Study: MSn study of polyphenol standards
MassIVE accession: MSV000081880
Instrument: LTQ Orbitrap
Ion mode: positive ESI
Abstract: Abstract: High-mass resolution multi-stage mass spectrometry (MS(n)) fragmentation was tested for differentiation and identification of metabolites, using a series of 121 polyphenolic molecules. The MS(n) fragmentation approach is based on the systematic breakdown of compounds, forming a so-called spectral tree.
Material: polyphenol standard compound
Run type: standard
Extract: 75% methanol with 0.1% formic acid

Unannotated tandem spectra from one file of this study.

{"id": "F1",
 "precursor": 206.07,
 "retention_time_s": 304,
 "mz_values": [142.131, 152.061, 177.069, 177.804, 178.077, 179.086, 206.072],
 "intensity_values": [3, 14, 21, 3, 100, 4, 11]}

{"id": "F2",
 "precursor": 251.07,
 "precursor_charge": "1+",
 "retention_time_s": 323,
 "mz_values": [122.036, 149.023, 150.031, 206.072, 223.075, 224.083, 234.067, 251.070],
 "intensity_values": [7, 3, 34, 17, 25, 100, 6, 21]}

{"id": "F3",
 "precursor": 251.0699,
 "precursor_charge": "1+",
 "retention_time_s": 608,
 "mz_values": [121.028, 149.023, 150.031, 168.056, 196.051, 223.075, 224.046, 224.083, 237.054, 251.070],
 "intensity_values": [4, 21, 8, 100, 6, 49, 69, 54, 4, 14]}

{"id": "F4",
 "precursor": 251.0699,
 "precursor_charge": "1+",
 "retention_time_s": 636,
 "mz_values": [121.028, 149.023, 150.031, 168.056, 196.051, 223.075, 224.046, 224.083, 237.054, 251.070],
 "intensity_values": [4, 21, 8, 100, 6, 50, 68, 55, 4, 14]}

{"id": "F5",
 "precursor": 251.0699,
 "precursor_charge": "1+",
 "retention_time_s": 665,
 "mz_values": [121.028, 149.023, 150.031, 168.057, 196.051, 223.075, 224.047, 224.083, 237.054, 251.070],
 "intensity_values": [4, 20, 8, 100, 6, 47, 67, 52, 4, 14]}

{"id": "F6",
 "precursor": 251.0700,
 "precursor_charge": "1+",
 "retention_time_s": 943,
 "mz_values": [121.028, 149.023, 150.031, 168.057, 195.080, 223.075, 224.083, 237.054, 251.070],
 "intensity_values": [7, 25, 18, 4, 3, 66, 100, 4, 18]}

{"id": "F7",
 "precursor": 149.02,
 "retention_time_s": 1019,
 "mz_values": [54.935, 89.921, 93.033, 94.041, 108.944, 118.977, 121.028, 122.036, 125.983],
 "intensity_values": [4, 5, 8, 23, 6, 4, 100, 54, 4]}

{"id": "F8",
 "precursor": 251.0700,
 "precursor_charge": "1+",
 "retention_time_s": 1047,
 "mz_values": [121.028, 149.023, 150.031, 168.056, 195.080, 223.075, 224.083, 237.054, 251.070],
 "intensity_values": [7, 24, 18, 4, 3, 66, 100, 4, 17]}

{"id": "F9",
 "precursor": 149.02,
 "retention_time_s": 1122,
 "mz_values": [66.046, 81.033, 87.941, 94.041, 105.990, 121.028, 122.036, 123.959, 126.874, 141.816],
 "intensity_values": [7, 6, 5, 24, 5, 100, 52, 5, 5, 5]}
